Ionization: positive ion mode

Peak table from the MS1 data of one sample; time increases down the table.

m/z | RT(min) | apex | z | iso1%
592.537 | 15.63 | 7.0e1 | - | -
604.535 | 15.63 | 6.4e1 | - | -
686.596 | 15.63 | 2.5e1 | - | -
587.473 | 15.63 | 2.5e1 | - | -
544.447 | 15.63 | 2.3e1 | - | -
621.388 | 15.63 | 1.6e1 | - | -
594.554 | 15.64 | 6.1e1 | - | -
608.566 | 15.64 | 5.6e1 | 1 | 54
636.583 | 15.64 | 5.1e1 | - | -
496.454 | 15.64 | 3.7e1 | - | -
546.467 | 15.64 | 3.4e1 | - | -
537.484 | 15.64 | 3.4e1 | - | -
494.439 | 15.64 | 3.3e1 | - | -
638.611 | 15.64 | 3.3e1 | 1 | 55
623.592 | 15.64 | 3.0e1 | - | -
506.443 | 15.64 | 2.9e1 | - | -
146.983 | 15.64 | 2.8e1 | - | -
783.518 | 15.64 | 2.7e1 | - | -
484.454 | 15.64 | 2.6e1 | - | -
548.482 | 15.64 | 5.4e1 | - | -
534.468 | 15.64 | 4.9e1 | - | -
614.532 | 15.64 | 3.4e1 | - | -
575.497 | 15.64 | 3.0e1 | - | -
597.569 | 15.64 | 2.5e1 | - | -
558.463 | 15.64 | 2.5e1 | - | -
158.963 | 15.64 | 2.5e1 | - | -
690.648 | 15.64 | 2.3e1 | - | -
568.407 | 15.64 | 2.1e1 | - | -
590.529 | 15.65 | 6.5e1 | - | -
616.535 | 15.65 | 4.2e1 | - | -
512.487 | 15.65 | 3.7e1 | - | -
223.986 | 15.66 | 4.2e1 | - | -
672.599 | 15.66 | 3.2e1 | - | -
407.312 | 15.66 | 1.6e1 | - | -
932.556 | 15.67 | 4.7e1 | 1 | 70
563.496 | 15.67 | 3.4e1 | - | -
383.254 | 15.67 | 2.7e1 | - | -
700.619 | 15.67 | 1.9e1 | - | -
453.762 | 15.67 | 1.8e1 | - | -
576.514 | 15.68 | 7.3e1 | - | -
573.360 | 15.68 | 4.6e1 | - | -
498.467 | 15.68 | 3.6e1 | - | -
600.514 | 15.68 | 3.1e1 | - | -
482.442 | 15.68 | 2.8e1 | - | -
547.451 | 15.68 | 2.2e1 | - | -
229.137 | 15.68 | 2.0e1 | - | -
494.782 | 15.68 | 1.6e1 | - | -
338.327 | 15.69 | 5.2e1 | 1 | 35
932.540 | 15.69 | 5.2e1 | - | -
660.598 | 15.69 | 3.6e1 | - | -
607.572 | 15.69 | 3.5e1 | - | -
658.583 | 15.69 | 3.2e1 | - | -
142.993 | 15.69 | 2.9e1 | - | -
215.122 | 15.69 | 1.8e1 | - | -
606.556 | 15.69 | 8.1e1 | - | -
634.577 | 15.69 | 5.9e1 | - | -
602.518 | 15.69 | 5.3e1 | - | -
567.531 | 15.69 | 4.4e1 | - | -
223.986 | 15.69 | 4.2e1 | 1 | 17
101.014 | 15.69 | 2.9e1 | - | -
471.216 | 15.69 | 2.7e1 | - | -
524.473 | 15.70 | 6.3e1 | - | -
512.477 | 15.70 | 5.5e1 | 1 | 28
648.599 | 15.70 | 5.4e1 | - | -
140.996 | 15.70 | 5.3e1 | - | -
646.580 | 15.70 | 4.8e1 | - | -
529.341 | 15.70 | 4.8e1 | - | -
521.456 | 15.70 | 1.9e1 | - | -
562.495 | 15.71 | 6.3e1 | - | -
632.568 | 15.71 | 5.5e1 | 1 | 51
596.557 | 15.71 | 5.3e1 | - | -
243.881 | 15.71 | 4.1e1 | - | -
508.447 | 15.71 | 3.7e1 | - | -
520.455 | 15.71 | 3.3e1 | - | -
561.475 | 15.71 | 2.6e1 | - | -
635.602 | 15.71 | 2.5e1 | - | -
574.341 | 15.71 | 1.6e1 | - | -
365.255 | 15.72 | 6.4e1 | - | -
588.510 | 15.72 | 5.2e1 | - | -
526.489 | 15.72 | 4.7e1 | - | -
182.193 | 15.72 | 1.6e1 | - | -
182.969 | 15.73 | 7.1e1 | - | -
365.251 | 15.73 | 6.0e1 | - | -
551.501 | 15.73 | 4.4e1 | - | -
494.431 | 15.73 | 4.1e1 | - | -
581.542 | 15.73 | 3.6e1 | - | -
674.609 | 15.73 | 3.4e1 | - | -
618.553 | 15.74 | 6.2e1 | - | -
628.548 | 15.74 | 3.1e1 | - | -
653.607 | 15.74 | 1.7e1 | - | -
457.296 | 15.74 | 1.6e1 | - | -
141.962 | 15.75 | 7.5e1 | - | -
522.467 | 15.75 | 6.0e1 | - | -
608.565 | 15.75 | 5.9e1 | - | -
555.532 | 15.75 | 3.3e1 | - | -
783.507 | 15.75 | 3.2e1 | - | -
601.508 | 15.75 | 2.3e1 | - | -
716.148 | 15.75 | 2.1e1 | 2 | 71
706.666 | 15.75 | 1.9e1 | - | -
661.613 | 15.75 | 1.5e1 | - | -
